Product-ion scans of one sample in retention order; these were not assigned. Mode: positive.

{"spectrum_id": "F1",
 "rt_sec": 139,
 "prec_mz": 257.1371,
 "x": [137.056, 165.086, 133.064, 163.073, 138.066, 241.126, 185.934, 221.112, 166.099, 239.028, 185.068, 223.140, 167.059, 193.146, 197.081, 239.151, 233.069, 239.112, 240.068, 195.039, 130.118, 97.059],
 "RelativeIntensity": [100.0, 64.7, 54.1, 53.6, 33.6, 29.4, 28.9, 26.0, 25.1, 24.7, 23.8, 22.6, 22.1, 22.1, 22.1, 21.3, 20.8, 20.8, 20.4, 20.0, 19.6, 19.2]}

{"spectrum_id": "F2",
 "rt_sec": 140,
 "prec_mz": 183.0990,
 "x": [183.096, 159.968, 176.989, 97.973, 121.033, 137.098, 95.046, 165.094, 167.104, 107.007, 172.057, 95.086, 125.050, 157.051],
 "RelativeIntensity": [100.0, 42.9, 14.7, 12.9, 12.5, 12.3, 12.1, 11.5, 11.5, 10.8, 10.2, 9.6, 9.0, 2.5]}

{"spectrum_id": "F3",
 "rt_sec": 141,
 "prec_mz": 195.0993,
 "x": [195.098, 177.088, 131.085, 163.071, 161.058, 159.116, 152.052, 111.039, 109.844, 187.023],
 "RelativeIntensity": [100.0, 12.1, 10.3, 9.3, 7.9, 5.9, 5.6, 5.1, 3.9, 3.9]}

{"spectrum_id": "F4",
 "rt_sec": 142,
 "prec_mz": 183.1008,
 "x": [183.099, 159.964, 177.977, 164.046, 93.063, 125.096, 166.071, 119.083, 165.091, 147.086, 167.050, 161.976, 139.062, 165.169, 125.061, 95.077, 131.973, 165.041, 137.084],
 "RelativeIntensity": [100.0, 75.0, 22.5, 15.7, 13.5, 13.5, 11.7, 11.3, 9.3, 8.8, 8.6, 8.2, 7.9, 7.9, 7.3, 6.9, 6.4, 4.8, 4.4]}

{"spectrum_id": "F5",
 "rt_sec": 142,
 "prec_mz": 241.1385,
 "x": [241.140, 164.081, 225.103, 195.102, 199.059, 209.092, 231.089, 117.961, 177.130, 199.154, 223.098, 181.052, 193.106, 148.968, 217.062, 239.079, 126.057, 223.067, 219.065, 223.113, 224.796, 117.076],
 "RelativeIntensity": [100.0, 43.7, 16.5, 14.6, 12.1, 11.9, 11.5, 11.3, 10.7, 10.5, 9.6, 9.4, 8.8, 8.2, 8.2, 7.9, 7.3, 7.3, 6.9, 6.5, 4.4, 2.9]}

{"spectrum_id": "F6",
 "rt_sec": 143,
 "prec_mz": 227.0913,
 "x": [227.088, 181.053, 155.071, 181.025, 99.045, 211.098, 182.052, 209.080, 209.138, 175.103, 123.028, 209.201, 177.056, 207.858, 198.124, 199.114, 209.157, 208.106, 193.120, 105.032, 99.019, 125.063],
 "RelativeIntensity": [100.0, 29.4, 25.1, 16.6, 9.3, 8.0, 7.8, 7.1, 6.5, 5.9, 5.7, 5.7, 5.6, 5.4, 5.3, 5.2, 5.1, 4.8, 4.7, 4.6, 4.5, 4.5]}

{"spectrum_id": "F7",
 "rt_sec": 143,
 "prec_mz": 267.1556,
 "x": [267.152, 249.106, 250.158, 220.156, 187.120, 170.107, 95.053, 265.144, 204.110, 250.116, 265.115, 185.017, 205.107, 249.141, 204.085, 251.127, 245.039, 202.987, 223.102, 184.045, 167.038, 204.011],
 "RelativeIntensity": [100.0, 58.9, 20.8, 20.0, 18.9, 18.1, 17.8, 17.5, 14.8, 13.4, 13.2, 12.3, 12.3, 12.1, 10.4, 10.1, 9.3, 8.5, 6.6, 5.2, 4.4, 3.6]}

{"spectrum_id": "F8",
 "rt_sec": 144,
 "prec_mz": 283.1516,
 "x": [111.070, 265.142, 281.125, 267.165, 281.145, 97.069, 259.015, 279.080, 243.045, 240.997, 107.077, 163.130, 183.071, 209.160, 247.075, 149.081, 149.130, 187.080, 125.097, 247.238, 111.093, 263.249],
 "RelativeIntensity": [100.0, 78.6, 76.4, 74.2, 72.8, 62.5, 62.5, 61.8, 58.1, 51.5, 48.5, 47.8, 44.9, 44.1, 43.4, 42.6, 41.9, 41.9, 40.4, 40.4, 39.7, 39.7]}

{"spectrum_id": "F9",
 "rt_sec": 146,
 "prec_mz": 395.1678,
 "x": [393.205, 209.077, 209.040, 207.094, 211.092],
 "RelativeIntensity": [100.0, 37.2, 5.6, 5.1, 4.9]}

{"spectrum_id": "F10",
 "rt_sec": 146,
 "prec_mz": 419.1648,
 "x": [233.078, 209.071, 233.040, 234.078, 231.059, 243.139, 232.995, 353.116, 249.073, 279.147, 261.129, 284.991, 149.057, 210.070, 273.073, 235.051, 397.129, 304.066, 211.095, 251.118, 207.100, 171.104],
 "RelativeIntensity": [100.0, 28.8, 16.2, 12.8, 6.8, 6.8, 6.3, 5.9, 5.2, 5.1, 5.0, 4.9, 4.9, 4.9, 4.9, 4.8, 4.8, 4.7, 4.6, 4.6, 4.5, 4.4]}

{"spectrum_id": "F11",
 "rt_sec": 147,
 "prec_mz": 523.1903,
 "x": [337.109, 283.153, 338.101, 283.123, 227.927, 199.082, 307.087, 99.047, 321.923, 195.108, 330.958, 339.154, 507.509, 220.088, 311.156, 211.059, 439.103, 317.208, 227.138, 232.861, 149.105, 267.119],
 "RelativeIntensity": [100.0, 39.9, 24.9, 17.2, 13.6, 13.4, 13.2, 12.9, 12.3, 11.8, 10.5, 10.5, 10.5, 10.3, 10.3, 9.8, 9.8, 9.6, 9.4, 9.3, 9.1, 8.9]}

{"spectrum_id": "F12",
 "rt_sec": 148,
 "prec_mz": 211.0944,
 "x": [149.058, 211.092, 105.034, 193.082, 150.068, 109.104, 195.103, 149.014, 106.031, 100.106, 192.113, 133.101, 184.026, 123.005, 119.088, 101.060],
 "RelativeIntensity": [100.0, 51.1, 26.4, 14.0, 8.0, 7.5, 7.5, 6.5, 5.7, 5.6, 5.6, 5.5, 5.0, 4.6, 4.3, 4.1]}

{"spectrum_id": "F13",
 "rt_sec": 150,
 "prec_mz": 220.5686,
 "x": [99.076, 89.941, 161.093, 91.057, 215.032, 177.054, 205.029, 203.080, 219.065, 203.109, 203.137],
 "RelativeIntensity": [100.0, 97.3, 78.4, 73.0, 70.3, 67.6, 62.2, 59.5, 55.4, 51.4, 16.2]}

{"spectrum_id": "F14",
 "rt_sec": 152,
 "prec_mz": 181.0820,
 "x": [181.085, 101.062, 165.034, 97.095, 155.096, 141.961, 163.076, 163.119, 99.049, 159.947, 106.031, 103.051, 93.074, 116.002, 175.959, 172.984, 177.987, 153.132],
 "RelativeIntensity": [100.0, 14.2, 13.3, 11.9, 11.5, 10.8, 10.6, 10.3, 8.7, 8.7, 8.5, 8.1, 7.8, 7.1, 7.1, 6.0, 6.0, 4.6]}

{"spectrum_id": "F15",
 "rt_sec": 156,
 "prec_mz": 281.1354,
 "x": [281.133, 265.140, 171.140, 181.163, 241.076, 189.095, 251.075, 205.125, 223.055, 265.213, 96.085, 183.143, 99.046, 238.280, 263.904, 244.088, 265.250, 155.065, 85.104, 272.115, 111.083, 163.154],
 "RelativeIntensity": [100.0, 16.3, 10.8, 10.4, 8.2, 7.9, 7.9, 7.8, 7.8, 7.8, 7.5, 7.4, 7.3, 7.3, 7.3, 7.0, 7.0, 6.5, 6.2, 6.2, 6.0, 6.0]}

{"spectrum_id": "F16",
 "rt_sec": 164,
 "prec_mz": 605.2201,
 "x": [605.213, 365.139, 261.109, 337.107, 366.121, 291.115, 289.111, 366.152, 337.053, 603.204, 415.124, 367.210, 501.230, 247.090, 337.166, 162.095, 167.070, 265.088, 310.173, 222.076, 263.087, 263.123],
 "RelativeIntensity": [100.0, 51.5, 18.6, 17.3, 14.2, 12.1, 10.9, 8.0, 7.0, 7.0, 5.6, 5.4, 5.4, 5.3, 5.2, 5.0, 5.0, 4.9, 4.8, 4.7, 4.7, 4.7]}

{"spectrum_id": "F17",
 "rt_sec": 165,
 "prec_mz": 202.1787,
 "x": [202.178, 143.105, 167.092, 179.002, 107.088, 143.070, 183.102, 113.064, 183.149, 133.101, 165.129, 178.943, 144.109, 183.134, 166.093, 185.992, 165.089, 176.974, 119.087],
 "RelativeIntensity": [100.0, 21.8, 4.2, 3.8, 3.6, 3.6, 3.0, 2.9, 2.8, 2.8, 2.7, 2.6, 2.5, 2.5, 2.5, 2.5, 2.2, 2.1, 2.0]}

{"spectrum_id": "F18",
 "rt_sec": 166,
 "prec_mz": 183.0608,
 "x": [183.062, 143.027, 137.101, 154.120, 177.945, 93.059, 95.047, 159.942, 97.078, 99.040, 181.057, 95.076, 131.962, 159.960],
 "RelativeIntensity": [100.0, 13.2, 10.7, 10.7, 10.2, 9.7, 8.4, 7.9, 7.8, 7.6, 6.8, 6.5, 6.5, 6.1]}

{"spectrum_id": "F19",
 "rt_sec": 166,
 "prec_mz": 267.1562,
 "x": [267.154, 249.110, 249.141, 265.206, 265.121, 210.130, 151.122, 252.025, 183.026, 249.191, 189.034, 197.008, 185.049, 230.141, 215.068, 141.089, 141.125, 195.061, 222.055, 177.002, 185.090, 169.088],
 "RelativeIntensity": [100.0, 5.8, 4.5, 4.3, 4.0, 3.4, 3.3, 3.2, 3.2, 3.2, 3.0, 2.9, 2.8, 2.8, 2.7, 2.6, 2.5, 2.4, 2.4, 2.4, 2.4, 2.3]}

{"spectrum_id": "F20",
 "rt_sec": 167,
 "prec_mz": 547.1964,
 "x": [337.103, 338.101, 233.067, 365.128, 337.008, 547.202],
 "RelativeIntensity": [100.0, 25.5, 13.4, 4.9, 4.3, 4.2]}

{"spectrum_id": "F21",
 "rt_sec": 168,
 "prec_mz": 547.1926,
 "x": [337.103, 338.103, 233.076, 337.022, 338.066],
 "RelativeIntensity": [100.0, 20.7, 15.2, 6.5, 4.3]}

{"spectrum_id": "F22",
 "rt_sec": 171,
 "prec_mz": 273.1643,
 "x": [273.167, 254.146, 133.084, 271.140, 111.079, 149.035, 115.074, 255.122, 229.064, 227.090, 227.141, 185.988, 239.147, 97.992, 177.148, 177.114, 190.124, 225.935, 255.160, 187.102, 257.198, 141.090],
 "RelativeIntensity": [100.0, 20.0, 15.6, 12.5, 11.9, 11.9, 11.6, 11.2, 10.5, 10.3, 9.9, 9.7, 9.4, 9.0, 9.0, 8.6, 8.6, 8.6, 8.3, 7.3, 7.3, 4.8]}

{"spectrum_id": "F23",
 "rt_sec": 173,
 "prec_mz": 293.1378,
 "x": [291.112, 183.091, 164.135, 189.045, 127.079, 252.996, 175.128, 227.026, 273.112, 276.100, 212.991, 231.139, 153.029, 234.050, 269.022, 275.161, 277.171, 233.071, 237.114, 217.057, 261.063, 260.078],
 "RelativeIntensity": [100.0, 75.6, 56.9, 53.6, 50.4, 50.4, 44.7, 44.7, 44.7, 42.3, 41.5, 41.5, 37.4, 36.6, 35.0, 35.0, 32.5, 31.7, 31.7, 30.9, 30.9, 29.3]}

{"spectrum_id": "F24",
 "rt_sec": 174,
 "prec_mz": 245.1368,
 "x": [125.097, 189.114, 227.133, 209.155, 211.114, 226.152, 191.104, 211.066, 124.093, 229.108, 171.095, 211.165, 109.090, 171.083, 190.088, 99.047, 229.141, 189.059, 167.100, 208.140, 228.102, 153.093],
 "RelativeIntensity": [100.0, 69.3, 53.3, 44.3, 42.9, 41.5, 38.7, 34.9, 33.0, 31.6, 28.8, 28.8, 28.3, 28.3, 28.3, 25.5, 22.6, 22.2, 19.8, 18.9, 17.9, 17.0]}

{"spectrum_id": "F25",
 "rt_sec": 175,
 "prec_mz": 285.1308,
 "x": [285.132, 283.153, 95.075, 99.040, 160.987, 127.111, 143.001, 139.134, 163.145, 241.208, 283.282, 209.140, 248.045, 111.077, 206.128, 265.254, 125.055, 215.099, 247.241, 165.034, 179.072, 232.149],
 "RelativeIntensity": [100.0, 44.4, 30.2, 27.3, 23.5, 22.2, 22.2, 21.2, 21.2, 20.6, 20.3, 19.9, 19.9, 18.3, 18.3, 18.3, 17.4, 17.4, 17.4, 17.0, 17.0, 17.0]}

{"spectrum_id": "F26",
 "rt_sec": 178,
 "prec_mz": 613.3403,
 "x": [613.332, 267.158, 269.157, 365.133, 367.214, 268.158, 367.153, 369.206, 369.236, 611.324, 181.052, 367.176, 223.082, 375.243, 417.094, 211.069, 366.159, 291.220, 367.113, 449.162, 368.204, 483.301],
 "RelativeIntensity": [100.0, 27.0, 13.8, 9.8, 7.3, 6.3, 6.0, 5.9, 5.6, 5.5, 4.3, 4.2, 4.1, 4.1, 4.1, 4.0, 4.0, 4.0, 4.0, 3.9, 3.7, 3.6]}

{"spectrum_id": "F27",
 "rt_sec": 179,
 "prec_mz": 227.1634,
 "x": [209.153, 227.161, 127.112, 109.100, 210.157, 191.140, 151.113, 125.096, 123.080, 99.041, 123.120, 173.132, 127.082, 167.141, 97.069, 107.083, 153.092],
 "RelativeIntensity": [100.0, 72.7, 40.9, 12.8, 11.8, 11.3, 11.0, 9.0, 9.0, 7.3, 7.0, 6.7, 6.0, 4.6, 4.4, 4.3, 4.3]}

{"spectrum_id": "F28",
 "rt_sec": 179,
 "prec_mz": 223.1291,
 "x": [223.129, 205.117, 163.113, 133.058, 163.132, 206.085, 105.031, 99.046, 207.142, 139.107, 204.110, 205.078, 147.040, 212.840, 179.003, 137.053, 183.093],
 "RelativeIntensity": [100.0, 4.6, 4.4, 4.1, 3.8, 3.7, 3.3, 3.1, 3.0, 2.5, 2.4, 2.2, 2.2, 2.1, 2.0, 1.9, 1.5]}

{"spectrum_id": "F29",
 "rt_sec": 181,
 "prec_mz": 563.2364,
 "x": [337.097, 365.137, 249.109, 251.119, 267.124, 240.083, 319.074, 227.060, 267.147, 301.103, 319.105, 223.135, 225.013, 325.203, 411.044, 165.091, 181.121, 265.077, 366.146, 560.160, 563.244, 489.226],
 "RelativeIntensity": [100.0, 46.2, 39.4, 31.9, 30.0, 29.1, 28.1, 27.5, 27.5, 27.5, 27.5, 25.9, 24.7, 22.8, 20.9, 19.7, 19.7, 19.4, 19.4, 19.4, 18.8, 18.4]}

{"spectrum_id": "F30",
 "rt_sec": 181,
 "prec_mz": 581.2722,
 "x": [267.156, 578.221, 337.090, 267.106, 579.228, 268.142, 268.167, 285.127, 319.107, 265.142, 578.131, 579.180, 365.138, 266.146, 338.109],
 "RelativeIntensity": [100.0, 32.4, 13.4, 12.5, 11.5, 9.1, 7.6, 7.0, 6.5, 6.4, 5.8, 5.5, 5.2, 4.5, 4.0]}

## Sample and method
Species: Homo sapiens
MS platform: maXis
Material: skin swab
Method: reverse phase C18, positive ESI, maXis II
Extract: 80% methanol
Clinical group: deceased
Treatment: decomposition of donor body outdoors
Dataset: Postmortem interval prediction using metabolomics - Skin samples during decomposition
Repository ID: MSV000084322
